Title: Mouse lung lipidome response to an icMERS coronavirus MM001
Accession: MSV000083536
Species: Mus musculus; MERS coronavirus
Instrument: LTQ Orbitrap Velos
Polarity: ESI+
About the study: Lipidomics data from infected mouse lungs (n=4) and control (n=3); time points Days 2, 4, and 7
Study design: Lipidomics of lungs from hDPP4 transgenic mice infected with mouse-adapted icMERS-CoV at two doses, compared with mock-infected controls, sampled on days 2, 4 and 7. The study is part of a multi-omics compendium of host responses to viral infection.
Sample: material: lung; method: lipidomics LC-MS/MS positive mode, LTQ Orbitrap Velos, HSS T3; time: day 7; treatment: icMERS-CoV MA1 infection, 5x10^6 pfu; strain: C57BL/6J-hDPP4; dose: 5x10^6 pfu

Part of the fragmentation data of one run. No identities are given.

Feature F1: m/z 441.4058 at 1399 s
155.109 = 3, 185.164 = 5
187.203 = 2, 191.136 = 3
193.197 = 4, 239.280 = 4
253.230 = 3, 269.331 = 6
283.338 = 3, 295.319 = 3
311.330 = 2, 313.376 = 2
315.295 = 12, 335.202 = 2
339.394 = 3, 341.412 = 4
343.366 = 7, 353.426 = 3
354.379 = 5, 355.430 = 3
357.375 = 6, 367.371 = 4
369.317 = 3, 381.367 = 12
383.441 = 37, 384.329 = 3
385.416 = 16, 395.477 = 6
396.470 = 5, 397.468 = 5
405.417 = 12, 406.452 = 3
409.462 = 7, 423.393 = 100
424.377 = 13, 432.862 = 2

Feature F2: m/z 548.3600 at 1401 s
184.064 = 5, 341.351 = 6
390.350 = 2, 487.380 = 6
488.402 = 59, 489.368 = 100
490.231 = 2, 530.450 = 23
531.401 = 2

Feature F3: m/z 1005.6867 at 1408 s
480.470 = 2, 481.910 = 9
482.531 = 100, 485.543 = 2
496.453 = 3, 506.478 = 10
524.529 = 60, 525.431 = 3
538.392 = 7, 584.525 = 7
585.506 = 24, 627.565 = 13
820.769 = 2, 838.800 = 2
866.868 = 4, 874.673 = 3
909.507 = 3, 918.904 = 3
946.805 = 8, 958.074 = 2
973.972 = 7, 987.812 = 11
988.672 = 3

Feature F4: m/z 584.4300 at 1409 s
371.289 = 4, 461.464 = 2
525.527 = 22, 526.487 = 100
552.529 = 13, 566.579 = 10
567.543 = 13

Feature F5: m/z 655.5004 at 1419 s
104.107 = 57, 184.073 = 74
258.110 = 2, 506.360 = 16
524.371 = 100

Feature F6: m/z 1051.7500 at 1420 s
104.107 = 80, 105.110 = 22
106.111 = 2, 184.073 = 100
185.077 = 30, 186.078 = 23
187.082 = 3, 258.110 = 3
506.359 = 2, 507.363 = 8
508.367 = 7, 509.372 = 6
524.371 = 14, 525.375 = 44
526.377 = 55, 527.380 = 42
528.383 = 16

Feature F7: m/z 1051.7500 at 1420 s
506.469 = 6, 507.495 = 14
508.497 = 16, 509.490 = 8
510.443 = 4, 524.494 = 32
525.526 = 82, 526.503 = 100
527.492 = 66, 528.481 = 27
538.573 = 2, 539.549 = 6
540.518 = 7, 541.520 = 5
542.614 = 2, 627.615 = 6
628.649 = 24, 629.642 = 41
630.620 = 38, 631.606 = 16
992.872 = 2, 1033.925 = 3

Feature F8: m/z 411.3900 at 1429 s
123.114 = 2, 136.953 = 3
165.171 = 2, 183.190 = 5
184.113 = 2, 193.183 = 2
199.218 = 3, 225.261 = 2
231.257 = 3, 239.266 = 2
251.302 = 3, 281.303 = 3
283.162 = 8, 283.881 = 3
292.802 = 3, 298.342 = 6
333.253 = 3, 337.209 = 2
351.394 = 16, 352.425 = 11
353.428 = 6, 355.402 = 11
357.904 = 3, 361.789 = 3
367.448 = 3, 369.418 = 10
382.809 = 4, 393.412 = 100
394.423 = 48, 395.406 = 4
396.720 = 3, 402.226 = 3
403.038 = 2

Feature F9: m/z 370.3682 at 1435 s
95.086 = 13, 97.066 = 4
97.102 = 7, 99.080 = 7
106.086 = 23, 109.101 = 10
111.117 = 6, 112.040 = 11
114.091 = 4, 121.100 = 4
123.117 = 6, 127.111 = 13
128.070 = 4, 137.132 = 6
146.082 = 9, 155.142 = 8
163.147 = 5, 183.173 = 9
184.074 = 6, 184.847 = 4
211.207 = 4, 266.281 = 4
267.269 = 10, 268.709 = 4
282.313 = 7, 292.263 = 6
309.279 = 6, 310.309 = 58
311.284 = 46, 322.274 = 5
324.326 = 60, 326.298 = 4
328.083 = 12, 328.348 = 9
342.338 = 6, 352.357 = 100

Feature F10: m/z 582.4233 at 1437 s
104.107 = 100, 106.932 = 13
184.073 = 98, 326.050 = 14
341.306 = 32, 360.388 = 14
375.064 = 17, 441.348 = 15
502.349 = 12, 506.359 = 27
523.318 = 20, 524.371 = 85
526.193 = 14, 569.439 = 14

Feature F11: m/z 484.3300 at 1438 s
341.360 = 6, 342.373 = 8
343.380 = 22, 423.403 = 2
464.454 = 4, 465.487 = 10
466.411 = 100, 467.444 = 2

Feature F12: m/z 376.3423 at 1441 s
83.015 = 14, 85.098 = 10
95.124 = 7, 111.145 = 5
113.072 = 37, 123.125 = 3
125.123 = 4, 127.136 = 3
131.044 = 100, 137.088 = 3
139.136 = 3, 165.210 = 3
168.016 = 7, 191.000 = 5
255.254 = 2, 275.297 = 3
293.365 = 3, 294.357 = 2
315.364 = 3, 316.293 = 5
320.319 = 3, 331.355 = 3
332.760 = 3, 341.271 = 5
358.353 = 24, 359.289 = 11

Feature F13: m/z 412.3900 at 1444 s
111.124 = 4, 129.047 = 3
165.196 = 3, 170.144 = 2
171.159 = 3, 189.240 = 4
213.258 = 6, 231.234 = 6
239.245 = 2, 255.303 = 7
268.327 = 3, 269.285 = 9
273.292 = 8, 285.272 = 2
287.302 = 4, 291.150 = 3
300.368 = 2, 301.251 = 4
311.339 = 3, 313.271 = 2
339.255 = 3, 350.433 = 21
354.438 = 9, 357.169 = 14
367.377 = 36, 377.439 = 7
381.395 = 4, 384.456 = 2
385.424 = 6, 395.404 = 100

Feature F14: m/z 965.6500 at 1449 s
155.010 = 6, 184.074 = 4
216.063 = 6, 310.311 = 7
311.313 = 6, 341.305 = 89
342.309 = 100, 343.312 = 44
421.269 = 4, 422.276 = 5
464.316 = 2, 465.316 = 5
466.319 = 3, 482.329 = 3
484.327 = 2

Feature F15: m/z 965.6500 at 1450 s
341.385 = 13, 342.378 = 13
343.331 = 7, 422.414 = 2
464.403 = 16, 465.407 = 20
466.407 = 14, 482.419 = 67
483.413 = 100, 484.406 = 69
947.810 = 4

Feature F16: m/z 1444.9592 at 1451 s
424.028 = 63, 455.256 = 15
459.265 = 82, 482.291 = 71
546.464 = 18, 570.341 = 26
628.605 = 27, 667.388 = 47
685.922 = 18, 739.312 = 74
750.774 = 38, 759.586 = 23
818.715 = 29, 921.833 = 46
1002.895 = 43, 1005.427 = 54
1114.755 = 17, 1117.748 = 96
1285.741 = 31, 1317.245 = 29
1358.082 = 54, 1386.975 = 17
1412.696 = 78, 1427.171 = 42
1428.275 = 100

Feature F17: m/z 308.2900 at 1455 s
97.106 = 32, 107.120 = 3
111.122 = 20, 124.121 = 6
133.124 = 7, 136.159 = 2
138.146 = 14, 147.079 = 12
150.141 = 6, 152.073 = 23
164.153 = 18, 177.205 = 4
178.154 = 28, 180.181 = 19
182.137 = 21, 189.204 = 7
191.241 = 5, 192.183 = 27
194.206 = 23, 206.194 = 32
207.231 = 2, 208.267 = 18
210.229 = 3, 217.252 = 2
220.271 = 33, 224.268 = 4
234.249 = 25, 248.276 = 6
272.308 = 3, 273.301 = 3
280.345 = 2, 290.308 = 100

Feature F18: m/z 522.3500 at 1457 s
184.134 = 29, 461.265 = 2
479.452 = 3, 492.034 = 14
501.079 = 7, 504.481 = 100
505.494 = 3

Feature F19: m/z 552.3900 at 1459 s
95.086 = 5, 104.107 = 44
105.110 = 12, 109.101 = 4
123.117 = 2, 132.138 = 2
184.073 = 100, 185.077 = 31
186.078 = 19, 212.105 = 6
239.237 = 3, 534.383 = 8
552.394 = 19

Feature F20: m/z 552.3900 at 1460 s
184.113 = 15, 185.095 = 5
186.135 = 3, 239.290 = 2
532.536 = 3, 533.609 = 6
534.534 = 100, 535.610 = 3

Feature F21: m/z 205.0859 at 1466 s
102.077 = 64, 108.851 = 52
149.132 = 100

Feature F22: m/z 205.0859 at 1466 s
144.186 = 2, 148.972 = 100
149.836 = 6, 162.088 = 5
164.115 = 25, 164.864 = 2

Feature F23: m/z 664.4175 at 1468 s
184.097 = 100, 184.948 = 3
523.639 = 6, 552.487 = 4
607.585 = 5, 608.540 = 35
646.564 = 10, 647.581 = 5

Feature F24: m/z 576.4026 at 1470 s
184.081 = 85, 185.072 = 2
435.345 = 6, 478.518 = 4
489.478 = 2, 518.495 = 3
557.878 = 5, 558.514 = 100
559.566 = 9

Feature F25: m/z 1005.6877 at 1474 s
263.197 = 8, 309.316 = 10
371.354 = 8, 397.120 = 13
441.081 = 10, 524.383 = 26
526.488 = 19, 624.561 = 10
626.920 = 10, 636.360 = 9
648.586 = 12, 662.787 = 8
678.294 = 10, 692.915 = 14
702.094 = 13, 711.847 = 10
721.400 = 10, 730.487 = 10
745.821 = 10, 751.606 = 8
822.680 = 10, 865.008 = 13
869.683 = 11, 878.878 = 9
883.767 = 11, 887.071 = 11
934.349 = 100, 944.773 = 22
945.669 = 19, 948.009 = 9
962.867 = 11, 969.616 = 14
975.538 = 10, 987.788 = 45
988.754 = 16, 989.884 = 9

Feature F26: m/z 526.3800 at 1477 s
184.133 = 12, 185.118 = 6
186.095 = 4, 465.355 = 15
506.502 = 3, 507.562 = 2
508.507 = 100, 509.502 = 4

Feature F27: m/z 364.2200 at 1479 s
252.107 = 8, 253.125 = 60
265.108 = 100, 266.114 = 11
293.233 = 3, 335.341 = 2
345.414 = 3, 346.324 = 15
347.286 = 13, 350.195 = 10

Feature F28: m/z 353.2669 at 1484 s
83.112 = 4, 109.139 = 22
111.152 = 6, 123.119 = 24
127.131 = 7, 137.128 = 12
139.147 = 4, 151.154 = 43
153.164 = 3, 165.202 = 19
169.179 = 2, 177.207 = 4
179.221 = 8, 191.207 = 12
205.250 = 4, 211.251 = 2
219.265 = 2, 225.287 = 5
230.210 = 6, 275.346 = 7
291.346 = 4, 307.342 = 4
335.389 = 100, 336.387 = 12

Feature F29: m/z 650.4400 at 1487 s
184.064 = 100, 509.508 = 4
524.496 = 47, 592.553 = 4
614.427 = 2, 632.552 = 18
633.526 = 3

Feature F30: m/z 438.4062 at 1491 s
266.314 = 3, 284.335 = 26
378.281 = 2, 380.400 = 9
393.476 = 2, 420.405 = 100
421.386 = 12

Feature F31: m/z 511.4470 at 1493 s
169.204 = 4, 170.143 = 4
184.095 = 6, 187.155 = 3
227.211 = 4, 337.392 = 2
339.198 = 3, 370.380 = 4
379.355 = 3, 411.099 = 2
413.448 = 7, 437.317 = 3
440.357 = 2, 448.494 = 5
451.376 = 9, 452.516 = 2
453.436 = 16, 455.267 = 5
466.489 = 5, 467.528 = 7
475.491 = 5, 476.482 = 4
479.429 = 4, 481.434 = 3
491.556 = 3, 492.785 = 6
493.479 = 100, 494.651 = 26
502.837 = 4

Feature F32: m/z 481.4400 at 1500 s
341.372 = 25, 395.481 = 3
421.382 = 5, 422.757 = 2
423.483 = 3, 436.479 = 3
445.439 = 2, 463.474 = 30
464.406 = 100, 473.157 = 2

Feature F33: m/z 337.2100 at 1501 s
109.037 = 5, 121.126 = 3
123.101 = 6, 149.142 = 2
151.180 = 12, 171.193 = 3
179.196 = 7, 183.035 = 3
193.199 = 5, 195.252 = 3
197.215 = 3, 207.237 = 3
221.218 = 5, 225.212 = 3
235.250 = 4, 239.247 = 4
241.182 = 2, 247.288 = 2
253.262 = 3, 267.257 = 3
277.259 = 13, 279.348 = 4
281.171 = 6, 287.320 = 3
291.313 = 4, 295.247 = 5
296.217 = 2, 305.276 = 13
319.344 = 100, 320.367 = 12

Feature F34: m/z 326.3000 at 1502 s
249.257 = 3, 266.295 = 23
267.313 = 47, 268.259 = 3
281.281 = 4, 284.345 = 100
290.354 = 4, 308.306 = 53
309.328 = 10

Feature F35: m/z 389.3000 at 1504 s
95.122 = 6, 109.144 = 8
117.155 = 5, 121.070 = 7
131.086 = 6, 132.137 = 19
135.146 = 10, 137.179 = 5
145.075 = 6, 157.119 = 5
163.205 = 6, 185.138 = 14
187.203 = 5, 189.187 = 11
193.229 = 6, 199.249 = 7
201.192 = 5, 203.183 = 6
215.160 = 15, 217.273 = 11
227.258 = 6, 235.258 = 7
245.307 = 5, 249.215 = 5
255.323 = 6, 267.264 = 8
279.342 = 6, 287.331 = 5
297.281 = 91, 315.333 = 74
331.340 = 11, 333.323 = 17
343.410 = 7, 345.391 = 5
371.397 = 100, 372.337 = 37

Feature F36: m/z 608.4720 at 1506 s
309.326 = 26, 467.467 = 16
590.574 = 15, 591.541 = 100

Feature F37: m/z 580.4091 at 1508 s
439.382 = 16, 440.360 = 2
496.456 = 100, 497.513 = 2
524.428 = 21, 562.474 = 17
563.437 = 2

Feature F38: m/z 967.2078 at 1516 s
572.445 = 7, 598.477 = 9
611.873 = 7, 613.417 = 6
683.426 = 7, 688.469 = 9
707.829 = 9, 710.432 = 9
788.900 = 6, 790.541 = 8
800.997 = 7, 803.595 = 6
826.781 = 9, 836.031 = 8
839.671 = 8, 847.616 = 8
854.864 = 7, 857.833 = 8
879.685 = 10, 880.676 = 9
881.903 = 11, 883.875 = 7
891.392 = 9, 892.679 = 9
893.716 = 6, 907.612 = 22
908.533 = 14, 909.512 = 10
921.781 = 11, 931.788 = 15
935.800 = 9, 941.081 = 8
948.713 = 48, 949.775 = 100
950.849 = 20, 958.395 = 6

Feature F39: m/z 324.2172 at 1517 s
109.063 = 2, 123.153 = 4
137.164 = 3, 165.191 = 3
167.153 = 2, 193.244 = 3
201.219 = 2, 210.233 = 4
226.212 = 3, 236.222 = 4
240.211 = 4, 266.311 = 4
267.327 = 2, 279.148 = 100
280.212 = 8, 281.321 = 3
288.345 = 2, 296.266 = 7
305.358 = 13, 306.320 = 62
307.268 = 18

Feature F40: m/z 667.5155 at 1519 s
543.526 = 2, 547.620 = 6
552.648 = 3, 580.548 = 100
591.678 = 2, 605.273 = 2
607.625 = 5, 609.683 = 11
611.584 = 2, 623.441 = 6
631.658 = 2, 635.549 = 2
649.626 = 18, 650.640 = 4
659.006 = 2
